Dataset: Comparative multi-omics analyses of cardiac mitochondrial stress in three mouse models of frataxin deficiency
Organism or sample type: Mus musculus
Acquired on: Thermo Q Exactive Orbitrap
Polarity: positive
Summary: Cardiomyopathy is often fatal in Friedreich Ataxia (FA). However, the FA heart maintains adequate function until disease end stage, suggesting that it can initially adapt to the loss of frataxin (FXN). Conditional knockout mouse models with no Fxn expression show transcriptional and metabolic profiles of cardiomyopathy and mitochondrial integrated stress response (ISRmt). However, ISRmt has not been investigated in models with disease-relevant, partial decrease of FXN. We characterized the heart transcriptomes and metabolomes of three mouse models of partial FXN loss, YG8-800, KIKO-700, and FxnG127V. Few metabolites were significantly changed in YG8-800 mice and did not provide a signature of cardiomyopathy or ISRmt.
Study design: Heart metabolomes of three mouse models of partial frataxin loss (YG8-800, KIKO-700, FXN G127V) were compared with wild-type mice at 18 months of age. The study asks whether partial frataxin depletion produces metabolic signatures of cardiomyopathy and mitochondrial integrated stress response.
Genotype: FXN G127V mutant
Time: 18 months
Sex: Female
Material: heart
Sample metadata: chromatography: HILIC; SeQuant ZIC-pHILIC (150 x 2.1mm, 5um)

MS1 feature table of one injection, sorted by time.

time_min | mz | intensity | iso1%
9.78 | 225.196 | 5.6e4 | -
9.78 | 227.061 | 4.9e4 | -
9.80 | 432.163 | 1.7e5 | -
9.80 | 515.213 | 1.5e5 | -
9.80 | 810.408 | 1.0e5 | -
9.80 | 679.338 | 9.8e4 | -
9.80 | 609.794 | 9.2e4 | -
9.80 | 342.120 | 7.8e4 | -
9.80 | 345.137 | 6.7e4 | -
9.80 | 536.165 | 6.7e4 | -
9.82 | 241.130 | 3.7e5 | 24
9.82 | 184.073 | 2.3e5 | -
9.82 | 547.254 | 2.1e5 | -
9.82 | 563.233 | 2.0e5 | -
9.82 | 732.876 | 8.7e4 | -
9.82 | 806.397 | 7.9e4 | -
9.84 | 334.186 | 3.8e5 | 21
9.84 | 798.414 | 1.6e5 | -
9.84 | 128.143 | 1.2e5 | -
9.86 | 214.067 | 2.4e5 | -
9.86 | 259.107 | 1.3e5 | -
9.86 | 863.948 | 1.3e5 | -
9.88 | 87.079 | 4.0e5 | -
9.88 | 351.158 | 1.7e5 | -
9.88 | 129.102 | 1.5e5 | -
9.88 | 416.185 | 1.5e5 | -
9.90 | 263.127 | 3.7e5 | -
9.90 | 853.960 | 1.7e5 | -
9.90 | 417.201 | 7.5e4 | -
9.90 | 782.388 | 6.9e4 | -
9.92 | 255.094 | 4.2e5 | 12
9.92 | 170.033 | 2.5e5 | -
9.92 | 578.416 | 2.3e5 | -
9.92 | 177.075 | 1.9e5 | -
9.92 | 721.890 | 1.9e5 | 53
9.92 | 112.039 | 7.7e4 | -
9.94 | 230.045 | 3.2e5 | -
9.94 | 787.925 | 3.0e5 | 142
9.94 | 285.116 | 8.4e4 | -
9.94 | 72.927 | 4.8e4 | -
9.96 | 588.110 | 3.3e5 | -
9.96 | 132.446 | 2.2e5 | -
9.96 | 758.221 | 1.1e5 | -
9.96 | 864.450 | 7.2e4 | -
9.98 | 984.529 | 3.8e5 | -
10.00 | 87.055 | 1.7e5 | -
10.02 | 263.169 | 1.7e5 | -
10.02 | 92.059 | 8.3e4 | -
10.04 | 852.959 | 4.3e5 | 76
10.04 | 984.028 | 3.8e5 | -
10.04 | 376.176 | 3.4e5 | -
10.04 | 110.071 | 2.2e5 | -
10.04 | 138.066 | 2.0e5 | -
10.04 | 155.062 | 2.0e5 | -
10.04 | 389.345 | 1.7e5 | -
10.04 | 237.083 | 1.4e5 | -
10.04 | 679.339 | 6.2e4 | -
10.06 | 362.169 | 3.9e5 | -
10.06 | 276.144 | 3.7e5 | -
10.06 | 245.136 | 3.4e5 | -
10.06 | 128.045 | 2.6e5 | -
10.06 | 187.109 | 2.5e5 | -
10.06 | 115.095 | 1.2e5 | -
10.08 | 102.066 | 3.8e5 | -
10.08 | 125.107 | 1.5e5 | -
10.08 | 733.380 | 1.0e5 | -
10.10 | 131.082 | 3.3e5 | -
10.10 | 127.032 | 2.4e5 | -
10.10 | 623.304 | 2.2e5 | -
10.12 | 863.947 | 1.3e5 | -
10.14 | 232.092 | 4.6e5 | -
10.14 | 678.337 | 3.8e5 | -
10.14 | 754.374 | 3.6e5 | 54
10.14 | 809.405 | 3.4e5 | 35
10.14 | 184.090 | 2.2e5 | -
10.14 | 128.070 | 1.5e5 | -
10.14 | 286.132 | 1.4e5 | -
10.14 | 114.055 | 1.4e5 | -
10.14 | 139.123 | 1.3e5 | -
10.14 | 201.117 | 1.2e5 | -
10.14 | 223.058 | 1.2e5 | -
10.16 | 547.269 | 2.3e5 | -
10.16 | 363.161 | 1.5e5 | -
10.16 | 188.102 | 1.0e5 | -
10.16 | 179.064 | 1.0e5 | -
10.16 | 307.110 | 8.8e4 | -
10.16 | 610.184 | 8.3e4 | -
10.18 | 343.164 | 3.6e5 | -
10.18 | 228.054 | 1.3e5 | -
10.18 | 645.285 | 1.2e5 | -
10.18 | 199.181 | 1.1e5 | -
10.18 | 514.218 | 9.0e4 | -
10.18 | 116.107 | 6.7e4 | -
10.20 | 249.156 | 4.1e5 | -
10.20 | 114.062 | 3.9e5 | -
10.20 | 190.130 | 3.4e5 | -
10.20 | 383.147 | 3.3e5 | -
10.20 | 215.223 | 2.1e5 | -
10.20 | 227.125 | 1.5e5 | -
10.20 | 86.071 | 1.2e5 | -
10.20 | 203.223 | 1.0e5 | -
10.20 | 367.066 | 9.2e4 | -
10.20 | 279.093 | 7.9e4 | -
10.20 | 161.071 | 7.6e4 | -
10.20 | 457.169 | 7.4e4 | -
10.20 | 227.223 | 7.2e4 | -
10.20 | 114.098 | 6.9e4 | -
10.20 | 241.227 | 6.9e4 | -
10.20 | 111.092 | 5.3e4 | -
10.22 | 200.041 | 1.6e5 | -
10.22 | 176.041 | 1.2e5 | -
10.22 | 128.143 | 9.8e4 | -
10.22 | 234.077 | 8.5e4 | -
10.22 | 186.034 | 7.9e4 | -
10.22 | 199.039 | 7.6e4 | -
10.22 | 127.087 | 7.4e4 | -
10.22 | 97.076 | 7.3e4 | -
10.22 | 254.045 | 6.9e4 | -
10.22 | 481.166 | 6.7e4 | -
10.22 | 109.076 | 6.2e4 | -
10.22 | 103.131 | 5.3e4 | -
10.24 | 287.146 | 2.6e5 | 24
10.24 | 168.077 | 1.7e5 | -
10.24 | 177.124 | 1.1e5 | -
10.24 | 180.087 | 1.1e5 | -
10.24 | 320.170 | 1.1e5 | -
10.24 | 194.085 | 9.2e4 | -
10.24 | 227.061 | 8.9e4 | -
10.24 | 238.067 | 7.4e4 | -
10.24 | 272.172 | 6.3e4 | -
10.24 | 240.065 | 5.2e4 | -
10.26 | 146.165 | 4.4e5 | -
10.26 | 160.133 | 3.3e5 | -
10.26 | 153.033 | 2.9e5 | -
10.26 | 229.155 | 2.6e5 | -
10.26 | 105.042 | 2.1e5 | -
10.26 | 140.011 | 1.9e5 | -
10.26 | 225.072 | 1.8e5 | -
10.26 | 180.045 | 1.7e5 | -
10.26 | 158.165 | 1.7e5 | -
10.26 | 272.017 | 1.3e5 | -
10.26 | 173.021 | 1.3e5 | -
10.26 | 230.140 | 1.2e5 | -
10.26 | 248.149 | 9.7e4 | -
10.26 | 154.005 | 8.6e4 | -
10.26 | 155.093 | 8.4e4 | -
10.26 | 82.048 | 8.3e4 | -
10.26 | 311.146 | 7.3e4 | -
10.26 | 135.055 | 7.3e4 | -
10.26 | 124.024 | 7.2e4 | -
10.26 | 148.097 | 7.1e4 | -
10.26 | 213.160 | 6.8e4 | -
10.26 | 84.057 | 6.5e4 | -
10.26 | 145.097 | 6.3e4 | -
10.26 | 164.067 | 5.9e4 | -
10.26 | 185.022 | 5.8e4 | -
10.28 | 82.053 | 3.0e5 | -
10.28 | 204.123 | 2.7e5 | -
10.28 | 194.118 | 2.1e5 | -
10.28 | 169.986 | 2.0e5 | -
10.28 | 166.052 | 1.4e5 | -
10.28 | 208.075 | 1.1e5 | -
10.28 | 126.103 | 1.0e5 | -
10.28 | 183.062 | 9.5e4 | -
10.28 | 160.108 | 8.8e4 | -
10.28 | 184.097 | 8.4e4 | -
10.28 | 139.087 | 7.7e4 | -
10.28 | 356.077 | 7.4e4 | -
10.28 | 207.078 | 7.0e4 | -
10.28 | 111.075 | 6.5e4 | -
10.28 | 186.185 | 6.2e4 | -
10.28 | 358.197 | 5.9e4 | -
10.28 | 140.034 | 5.6e4 | -
10.28 | 112.087 | 5.6e4 | -
10.28 | 296.116 | 5.5e4 | -
10.28 | 160.097 | 5.4e4 | -
10.28 | 244.166 | 5.1e4 | -
10.28 | 117.066 | 4.8e4 | -
10.28 | 164.136 | 4.7e4 | -
10.28 | 112.076 | 4.7e4 | -
10.28 | 249.145 | 4.6e4 | -
10.28 | 94.053 | 4.2e4 | -
10.30 | 215.070 | 2.0e5 | -
10.30 | 507.121 | 1.4e5 | -
10.30 | 185.056 | 9.9e4 | -
10.30 | 140.082 | 7.5e4 | -
10.30 | 165.114 | 6.6e4 | -
10.30 | 487.066 | 6.5e4 | -
10.30 | 84.081 | 6.4e4 | -
10.30 | 134.071 | 6.4e4 | -
10.30 | 218.102 | 6.3e4 | -
10.30 | 245.080 | 5.7e4 | -
10.30 | 308.091 | 5.0e4 | -
10.30 | 89.071 | 4.6e4 | -
10.30 | 259.190 | 3.8e4 | -
10.32 | 773.078 | 3.7e5 | -
10.32 | 108.011 | 3.4e5 | -
10.32 | 485.071 | 2.8e5 | -
10.32 | 246.181 | 2.2e5 | -
10.32 | 610.086 | 2.0e5 | -
10.32 | 156.071 | 1.2e5 | -
10.32 | 149.071 | 1.2e5 | -
10.32 | 208.064 | 1.1e5 | -
10.32 | 153.077 | 1.0e5 | -
10.32 | 195.123 | 7.9e4 | -
10.32 | 162.055 | 7.8e4 | -
10.32 | 144.982 | 7.7e4 | -
10.32 | 72.081 | 7.7e4 | -
10.32 | 184.073 | 7.4e4 | -
10.32 | 172.170 | 6.3e4 | -
10.32 | 536.165 | 6.2e4 | -
10.32 | 215.158 | 6.2e4 | -
10.32 | 252.144 | 6.0e4 | -
10.32 | 329.005 | 5.8e4 | -
10.32 | 327.008 | 5.1e4 | -
10.32 | 172.097 | 4.9e4 | -
10.34 | 189.123 | 3.4e5 | -
10.34 | 162.112 | 2.5e5 | -
10.34 | 231.134 | 2.5e5 | -
10.34 | 648.063 | 1.5e5 | -
10.34 | 114.055 | 1.2e5 | -
10.34 | 354.285 | 1.0e5 | -
10.34 | 92.016 | 1.0e5 | -
10.34 | 249.110 | 9.7e4 | -
10.34 | 198.124 | 8.9e4 | -
10.34 | 131.118 | 8.9e4 | -
10.34 | 759.222 | 6.2e4 | -
10.34 | 163.050 | 5.6e4 | -
10.34 | 239.139 | 5.6e4 | -
10.34 | 245.113 | 4.9e4 | -
10.36 | 259.092 | 4.5e5 | -
10.36 | 392.288 | 1.7e5 | -
10.36 | 190.107 | 1.3e5 | -
10.36 | 395.025 | 1.3e5 | -
10.36 | 300.119 | 1.3e5 | -
10.36 | 179.064 | 1.0e5 | -
10.36 | 387.036 | 1.0e5 | -
10.36 | 684.203 | 7.6e4 | -
10.38 | 235.042 | 3.8e5 | -
10.38 | 768.625 | 1.8e5 | -
10.38 | 219.098 | 1.8e5 | -
10.38 | 287.048 | 1.7e5 | -
10.38 | 153.066 | 1.5e5 | -
10.38 | 270.010 | 1.5e5 | -
10.38 | 398.021 | 1.5e5 | -
10.38 | 171.095 | 1.2e5 | -
10.38 | 879.108 | 1.2e5 | -
10.40 | 112.051 | 4.3e5 | -
10.40 | 230.045 | 3.9e5 | -
10.40 | 330.010 | 2.8e5 | -
10.40 | 413.998 | 2.7e5 | -
10.40 | 110.060 | 1.6e5 | -
10.40 | 151.087 | 1.4e5 | -
10.40 | 128.107 | 1.4e5 | -
10.40 | 644.109 | 1.3e5 | -
10.40 | 186.054 | 1.3e5 | -
10.40 | 112.039 | 1.3e5 | -
10.40 | 214.091 | 1.1e5 | -
10.40 | 810.133 | 1.1e5 | -
10.40 | 251.185 | 1.0e5 | -
10.42 | 645.104 | 2.5e5 | -
10.42 | 688.589 | 1.9e5 | -
10.42 | 189.030 | 1.9e5 | -
10.42 | 273.018 | 1.7e5 | -
10.42 | 705.615 | 1.6e5 | -
10.42 | 100.112 | 1.4e5 | -
10.42 | 759.610 | 1.2e5 | -
10.44 | 80.964 | 4.4e5 | -
10.44 | 822.116 | 2.9e5 | 54
10.44 | 830.630 | 2.0e5 | -
10.44 | 137.071 | 1.9e5 | -
10.44 | 110.007 | 9.3e4 | -
10.44 | 813.602 | 8.6e4 | -
10.44 | 255.037 | 7.2e4 | -
10.46 | 523.049 | 4.5e5 | -
10.46 | 149.038 | 4.4e5 | -
10.46 | 147.065 | 4.1e5 | -
10.46 | 697.102 | 3.7e5 | 49
10.46 | 111.055 | 3.5e5 | -
10.46 | 630.074 | 3.0e5 | -
10.46 | 698.101 | 2.6e5 | 54
10.46 | 314.033 | 2.1e5 | -
10.46 | 116.143 | 1.7e5 | -
10.46 | 83.453 | 5.0e4 | -
10.48 | 505.059 | 2.9e5 | -
10.48 | 138.066 | 2.6e5 | -
10.48 | 239.081 | 2.4e5 | -
10.48 | 130.022 | 2.4e5 | -
10.48 | 100.051 | 2.4e5 | -
10.48 | 380.112 | 1.9e5 | -
10.48 | 525.120 | 1.8e5 | -
10.48 | 229.118 | 1.8e5 | -
10.48 | 180.159 | 1.6e5 | -
10.48 | 885.623 | 9.5e4 | -
10.48 | 233.113 | 6.0e4 | -
10.50 | 398.033 | 4.2e5 | -
10.50 | 168.048 | 4.1e5 | -
10.50 | 260.135 | 3.1e5 | -
10.50 | 130.061 | 2.7e5 | -
10.50 | 139.050 | 1.9e5 | -
10.50 | 173.092 | 1.9e5 | -
10.50 | 380.043 | 6.1e4 | -
10.52 | 899.163 | 4.2e5 | -
10.52 | 130.056 | 3.4e5 | -
10.52 | 770.120 | 2.3e5 | -
10.52 | 128.013 | 2.1e5 | -
10.52 | 668.189 | 9.3e4 | -
10.52 | 71.902 | 8.2e4 | -
10.52 | 85.052 | 6.0e4 | -
10.54 | 126.034 | 4.6e5 | 40
10.54 | 126.011 | 4.4e5 | -
10.54 | 125.985 | 3.3e5 | -
10.54 | 144.046 | 2.5e5 | -
10.54 | 84.064 | 2.4e5 | -
10.54 | 255.028 | 2.0e5 | -
10.54 | 215.066 | 8.4e4 | -
10.54 | 793.204 | 7.9e4 | -
10.56 | 216.063 | 4.4e5 | -
10.56 | 290.134 | 3.8e5 | -
10.56 | 372.319 | 3.5e5 | -
10.56 | 447.347 | 2.5e5 | -
10.56 | 254.036 | 2.3e5 | -
10.56 | 131.163 | 1.2e5 | -
10.56 | 292.139 | 9.1e4 | -
10.56 | 75.031 | 8.2e4 | -
10.58 | 137.046 | 2.4e5 | -
10.58 | 126.000 | 2.1e5 | -
10.58 | 126.044 | 1.6e5 | -
10.58 | 116.143 | 1.6e5 | -
10.58 | 128.028 | 1.1e5 | -
10.60 | 898.167 | 3.1e5 | -
10.60 | 543.175 | 2.6e5 | -
10.60 | 126.054 | 2.4e5 | -
10.60 | 310.114 | 2.0e5 | -
10.60 | 152.071 | 1.8e5 | -
10.62 | 166.086 | 2.7e5 | -
10.62 | 126.060 | 1.8e5 | -
10.62 | 174.128 | 1.7e5 | -
10.62 | 176.103 | 1.6e5 | -
10.62 | 274.092 | 1.5e5 | -
10.62 | 87.044 | 1.2e5 | -
10.62 | 119.060 | 8.9e4 | -
10.64 | 202.123 | 2.9e5 | -
10.64 | 810.133 | 2.4e5 | -
10.64 | 137.071 | 2.3e5 | -
10.64 | 195.032 | 1.6e5 | -
10.64 | 228.232 | 1.6e5 | -
10.64 | 200.023 | 1.3e5 | -
10.64 | 179.064 | 1.2e5 | -
10.64 | 115.095 | 1.1e5 | -
10.64 | 102.091 | 1.1e5 | -
10.64 | 959.670 | 9.3e4 | -
10.64 | 103.131 | 5.3e4 | -
10.66 | 147.092 | 1.9e5 | -
10.66 | 144.066 | 1.4e5 | -
10.66 | 180.045 | 1.2e5 | -
10.66 | 574.095 | 1.2e5 | -
10.66 | 114.061 | 1.0e5 | -
10.66 | 229.067 | 8.5e4 | -
10.66 | 114.073 | 7.9e4 | -
10.68 | 154.134 | 2.2e5 | -
10.68 | 229.228 | 1.5e5 | -
10.68 | 225.072 | 1.3e5 | -
10.68 | 171.138 | 1.1e5 | -
10.68 | 80.049 | 1.1e5 | -
10.68 | 435.053 | 9.2e4 | -
10.68 | 95.024 | 8.5e4 | -
10.68 | 212.059 | 8.2e4 | -
10.68 | 794.132 | 8.2e4 | -
10.68 | 207.078 | 7.6e4 | -
10.68 | 72.081 | 6.7e4 | -
10.68 | 180.066 | 6.5e4 | -
10.68 | 470.155 | 3.8e4 | -
10.70 | 146.166 | 1.9e5 | -
10.70 | 310.038 | 1.4e5 | -
10.70 | 544.103 | 1.0e5 | -
10.70 | 358.197 | 8.2e4 | -
10.70 | 758.221 | 8.2e4 | -
10.70 | 775.074 | 8.0e4 | -
10.70 | 354.285 | 7.8e4 | -
10.70 | 120.056 | 7.7e4 | -
10.70 | 684.203 | 7.2e4 | -
10.70 | 215.158 | 7.0e4 | -
10.70 | 213.160 | 7.0e4 | -
10.70 | 120.081 | 6.1e4 | -
10.72 | 168.077 | 9.4e4 | -
10.72 | 190.050 | 9.3e4 | -
10.72 | 279.094 | 9.0e4 | -
10.72 | 267.076 | 6.7e4 | -
10.72 | 451.084 | 6.3e4 | -
10.72 | 525.044 | 5.9e4 | -
10.74 | 169.058 | 3.3e5 | -
10.74 | 201.054 | 2.6e5 | -
10.74 | 160.133 | 2.6e5 | -
10.74 | 204.123 | 2.3e5 | -
10.74 | 104.107 | 1.8e5 | -
10.74 | 182.032 | 1.5e5 | -
10.74 | 126.066 | 1.2e5 | -
10.74 | 215.223 | 1.2e5 | -
10.74 | 258.076 | 1.1e5 | -
